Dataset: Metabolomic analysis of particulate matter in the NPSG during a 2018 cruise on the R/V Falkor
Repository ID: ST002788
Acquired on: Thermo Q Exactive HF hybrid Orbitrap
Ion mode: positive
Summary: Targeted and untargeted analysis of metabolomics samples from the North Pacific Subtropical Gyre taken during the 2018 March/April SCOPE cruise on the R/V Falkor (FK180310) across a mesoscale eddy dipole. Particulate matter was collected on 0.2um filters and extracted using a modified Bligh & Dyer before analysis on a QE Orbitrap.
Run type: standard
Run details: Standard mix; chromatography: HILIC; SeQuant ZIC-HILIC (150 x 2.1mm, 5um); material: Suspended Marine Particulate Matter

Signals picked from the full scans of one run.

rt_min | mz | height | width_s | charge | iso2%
11.63 | 146.081 | 5.0e4 | 77 | - | -
11.63 | 185.154 | 4.4e4 | 10 | - | -
11.64 | 183.032 | 5.8e4 | 11 | - | -
11.64 | 115.095 | 5.3e4 | 136 | - | -
11.66 | 101.985 | 7.9e4 | 248 | - | -
11.66 | 99.041 | 6.4e4 | 67 | - | -
11.66 | 142.048 | 5.9e4 | 198 | - | -
11.67 | 127.112 | 3.9e4 | 29 | - | -
11.67 | 97.040 | 3.4e4 | 21 | - | -
11.69 | 162.076 | 1.4e5 | 11 | - | -
11.69 | 124.025 | 5.1e4 | 37 | - | -
11.69 | 143.107 | 4.9e4 | 26 | - | -
11.69 | 147.117 | 3.9e4 | 8 | - | -
11.69 | 121.958 | 3.8e4 | 12 | - | -
11.70 | 328.978 | 5.5e4 | 189 | - | -
11.70 | 273.133 | 4.5e4 | 29 | - | -
11.72 | 151.035 | 5.6e4 | 130 | - | -
11.72 | 416.978 | 3.7e4 | 6 | - | -
11.72 | 177.051 | 3.5e4 | 5 | - | -
11.72 | 92.071 | 3.4e4 | 16 | - | -
11.73 | 197.041 | 1.0e5 | 11 | - | -
11.73 | 88.040 | 6.7e4 | 15 | - | -
11.73 | 106.038 | 5.0e4 | 16 | - | -
11.73 | 113.096 | 4.8e4 | 10 | - | -
11.73 | 499.952 | 4.7e4 | 10 | - | -
11.73 | 238.067 | 4.7e4 | 8 | - | -
11.73 | 302.160 | 3.9e4 | 20 | - | -
11.73 | 98.069 | 3.7e4 | 28 | - | -
11.73 | 114.103 | 3.4e4 | 10 | - | -
11.75 | 140.021 | 1.2e5 | 247 | - | -
11.75 | 364.233 | 4.7e4 | 33 | - | -
11.75 | 284.295 | 4.2e4 | 26 | - | -
11.75 | 246.134 | 3.5e4 | 21 | - | -
11.75 | 216.123 | 3.4e4 | 14 | - | -
11.76 | 229.107 | 4.3e4 | 19 | - | -
11.76 | 306.155 | 3.6e4 | 23 | - | -
11.76 | 253.180 | 3.3e4 | 10 | - | -
11.78 | 95.049 | 7.4e4 | 5 | - | -
11.78 | 315.999 | 4.6e4 | 11 | - | -
11.79 | 332.207 | 3.7e4 | 9 | - | -
11.79 | 244.191 | 3.4e4 | 6 | - | -
11.81 | 264.090 | 6.6e4 | 8 | - | -
11.81 | 195.974 | 4.6e4 | 44 | - | -
11.81 | 210.113 | 3.4e4 | 10 | - | -
11.82 | 130.097 | 4.2e4 | 17 | - | -
11.82 | 160.097 | 4.1e4 | 56 | - | -
11.82 | 108.081 | 4.0e4 | 18 | - | -
11.82 | 112.084 | 3.4e4 | 9 | - | -
11.84 | 121.068 | 1.0e5 | 23 | - | -
11.84 | 448.166 | 5.4e4 | 8 | - | -
11.84 | 152.082 | 4.6e4 | 14 | - | -
11.84 | 225.148 | 4.2e4 | 18 | - | -
11.84 | 439.994 | 4.1e4 | 16 | - | -
11.84 | 96.958 | 4.0e4 | 28 | - | -
11.84 | 172.152 | 3.6e4 | 17 | - | -
11.85 | 132.966 | 9.0e4 | 182 | - | -
11.85 | 140.082 | 5.8e4 | 35 | - | -
11.85 | 120.033 | 5.6e4 | 181 | - | -
11.85 | 219.098 | 4.9e4 | 9 | - | -
11.85 | 123.394 | 4.3e4 | 10 | - | -
11.85 | 153.074 | 3.8e4 | 13 | - | -
11.85 | 171.138 | 3.6e4 | 12 | - | -
11.85 | 73.065 | 3.5e4 | 8 | - | -
11.85 | 151.123 | 3.4e4 | 12 | - | -
11.87 | 503.912 | 5.1e4 | 41 | - | -
11.87 | 542.940 | 4.8e4 | 43 | - | -
11.87 | 207.073 | 4.5e4 | 39 | - | -
11.87 | 239.164 | 4.1e4 | 6 | - | -
11.88 | 178.986 | 6.1e4 | 119 | - | -
11.88 | 353.981 | 5.1e4 | 100 | - | -
11.88 | 247.167 | 5.1e4 | 87 | - | -
11.88 | 258.134 | 4.7e4 | 31 | - | -
11.90 | 122.968 | 1.2e5 | 7 | - | -
11.90 | 123.111 | 8.7e4 | 21 | - | -
11.90 | 186.160 | 4.4e4 | 54 | - | -
11.90 | 228.019 | 4.4e4 | 11 | - | -
11.90 | 268.993 | 4.3e4 | 27 | - | -
11.90 | 177.091 | 4.1e4 | 34 | - | -
11.90 | 302.196 | 3.5e4 | 7 | - | -
11.91 | 99.092 | 3.5e4 | 8 | - | -
11.93 | 212.212 | 6.5e4 | 235 | - | -
11.93 | 396.037 | 4.3e4 | 30 | - | -
11.93 | 153.127 | 3.9e4 | 20 | - | -
11.93 | 266.160 | 3.3e4 | 7 | - | -
11.95 | 143.055 | 9.1e4 | 256 | - | -
11.95 | 140.067 | 4.1e4 | 14 | - | -
11.95 | 649.883 | 4.0e4 | 13 | - | -
11.95 | 173.117 | 3.7e4 | 18 | - | -
11.95 | 128.082 | 3.6e4 | 9 | - | -
11.95 | 104.908 | 3.6e4 | 20 | - | -
11.96 | 123.117 | 1.1e5 | 20 | - | -
11.96 | 275.135 | 9.5e4 | 9 | - | -
11.96 | 245.139 | 4.1e4 | 19 | - | -
11.96 | 147.117 | 4.0e4 | 16 | - | -
11.96 | 163.112 | 3.7e4 | 6 | - | -
11.96 | 415.982 | 3.7e4 | 27 | - | -
11.98 | 160.012 | 2.4e5 | 245 | - | -
11.98 | 95.049 | 7.7e4 | 9 | - | -
11.98 | 202.180 | 4.4e4 | 26 | - | -
11.98 | 289.984 | 3.6e4 | 8 | - | -
11.98 | 178.123 | 3.5e4 | 13 | - | -
11.98 | 408.223 | 3.3e4 | 8 | - | -
11.99 | 179.143 | 4.1e4 | 34 | - | -
11.99 | 253.180 | 4.0e4 | 8 | - | -
11.99 | 142.086 | 4.0e4 | 20 | - | -
11.99 | 309.991 | 3.3e4 | 6 | - | -
12.01 | 97.040 | 4.3e4 | 11 | - | -
12.02 | 218.003 | 6.4e4 | 152 | - | -
12.02 | 201.034 | 5.3e4 | 15 | - | -
12.04 | 112.051 | 7.7e4 | 63 | - | -
12.04 | 247.129 | 5.3e4 | 13 | - | -
12.04 | 496.917 | 4.0e4 | 14 | - | -
12.05 | 169.134 | 3.3e4 | 5 | - | -
12.08 | 267.061 | 5.7e4 | 8 | - | -
12.10 | 227.082 | 1.0e5 | 11 | - | -
12.10 | 98.985 | 6.8e4 | 26 | - | -
12.10 | 186.055 | 6.3e4 | 11 | - | -
12.10 | 299.149 | 3.7e4 | 26 | - | -
12.10 | 246.134 | 3.6e4 | 9 | - | -
12.11 | 173.021 | 4.4e4 | 11 | - | -
12.11 | 83.050 | 4.4e4 | 9 | - | -
12.11 | 259.118 | 3.3e4 | 10 | - | -
12.13 | 179.143 | 4.5e4 | 7 | - | -
12.13 | 80.980 | 4.0e4 | 10 | - | -
12.13 | 223.056 | 3.7e4 | 10 | - | -
12.13 | 266.160 | 3.4e4 | 5 | - | -
12.14 | 152.047 | 4.3e4 | 24 | - | -
12.14 | 172.133 | 3.9e4 | 16 | - | -
12.14 | 146.129 | 3.7e4 | 22 | - | -
12.14 | 310.988 | 3.6e4 | 8 | - | -
12.16 | 112.085 | 4.4e4 | 56 | - | -
12.16 | 85.077 | 3.5e4 | 18 | - | -
12.16 | 233.113 | 3.3e4 | 5 | - | -
12.17 | 173.031 | 7.1e4 | 14 | - | -
12.17 | 83.039 | 6.4e4 | 46 | - | -
12.17 | 119.036 | 5.1e4 | 102 | - | -
12.19 | 104.908 | 3.8e4 | 10 | - | -
12.19 | 112.084 | 3.5e4 | 8 | - | -
12.22 | 84.045 | 3.7e4 | 26 | - | -
12.22 | 128.107 | 3.4e4 | 10 | - | -
12.23 | 60.058 | 3.7e4 | 6 | - | -
12.25 | 187.144 | 7.4e4 | 20 | - | -
12.25 | 137.060 | 4.9e4 | 51 | - | -
12.25 | 191.957 | 3.9e4 | 7 | - | -
12.25 | 199.169 | 3.6e4 | 16 | - | -
12.26 | 60.064 | 1.0e5 | 70 | - | -
12.26 | 168.102 | 4.3e4 | 102 | - | -
12.26 | 167.071 | 4.2e4 | 5 | - | -
12.26 | 142.086 | 4.2e4 | 13 | - | -
12.26 | 277.199 | 4.1e4 | 19 | - | -
12.28 | 180.044 | 2.0e5 | 249 | - | -
12.28 | 284.988 | 8.4e4 | 140 | - | -
12.28 | 126.103 | 4.6e4 | 64 | - | -
12.28 | 258.134 | 4.4e4 | 25 | - | -
12.28 | 172.152 | 4.4e4 | 21 | - | -
12.28 | 183.034 | 4.4e4 | 21 | - | -
12.28 | 207.073 | 4.0e4 | 11 | - | -
12.28 | 153.074 | 4.0e4 | 17 | - | -
12.28 | 202.180 | 3.8e4 | 26 | - | -
12.28 | 311.185 | 3.7e4 | 11 | - | -
12.29 | 309.041 | 1.4e5 | 37 | - | -
12.29 | 167.050 | 5.7e4 | 9 | - | -
12.29 | 156.991 | 3.8e4 | 24 | - | -
12.29 | 354.978 | 3.7e4 | 64 | - | -
12.29 | 136.076 | 3.7e4 | 70 | - | -
12.29 | 245.138 | 3.3e4 | 14 | - | -
12.31 | 114.956 | 1.7e5 | 213 | - | -
12.31 | 277.139 | 8.6e4 | 11 | - | -
12.31 | 411.989 | 7.6e4 | 44 | - | -
12.31 | 140.997 | 6.7e4 | 238 | - | -
12.31 | 172.097 | 4.4e4 | 28 | - | -
12.31 | 152.082 | 4.3e4 | 71 | - | -
12.31 | 302.160 | 3.8e4 | 38 | - | -
12.32 | 165.127 | 3.9e4 | 18 | - | -
12.32 | 234.185 | 3.6e4 | 19 | - | -
12.32 | 382.243 | 3.5e4 | 8 | - | -
12.32 | 413.987 | 3.4e4 | 5 | - | -
12.34 | 167.143 | 3.4e4 | 10 | - | -
12.35 | 95.050 | 9.5e4 | 24 | - | -
12.35 | 315.999 | 5.9e4 | 28 | - | -
12.35 | 285.170 | 5.3e4 | 97 | - | -
12.35 | 500.949 | 5.1e4 | 125 | - | -
12.35 | 499.951 | 4.7e4 | 36 | - | -
12.35 | 130.097 | 4.1e4 | 30 | - | -
12.35 | 163.133 | 4.0e4 | 12 | - | -
12.37 | 367.094 | 1.6e5 | 37 | - | -
12.37 | 320.170 | 3.7e4 | 21 | - | -
12.37 | 149.082 | 3.5e4 | 8 | - | -
12.38 | 98.069 | 4.9e4 | 41 | - | -
12.38 | 98.097 | 4.0e4 | 32 | - | -
12.40 | 190.956 | 1.4e5 | 186 | - | -
12.40 | 140.067 | 5.1e4 | 12 | - | -
12.40 | 396.037 | 4.6e4 | 47 | - | -
12.40 | 152.107 | 4.1e4 | 43 | - | -
12.40 | 97.040 | 3.9e4 | 15 | - | -
12.41 | 185.154 | 4.3e4 | 68 | - | -
12.41 | 147.117 | 3.8e4 | 22 | - | -
12.41 | 246.134 | 3.7e4 | 24 | - | -
12.41 | 126.091 | 3.6e4 | 18 | - | -
12.41 | 253.180 | 3.5e4 | 23 | - | -
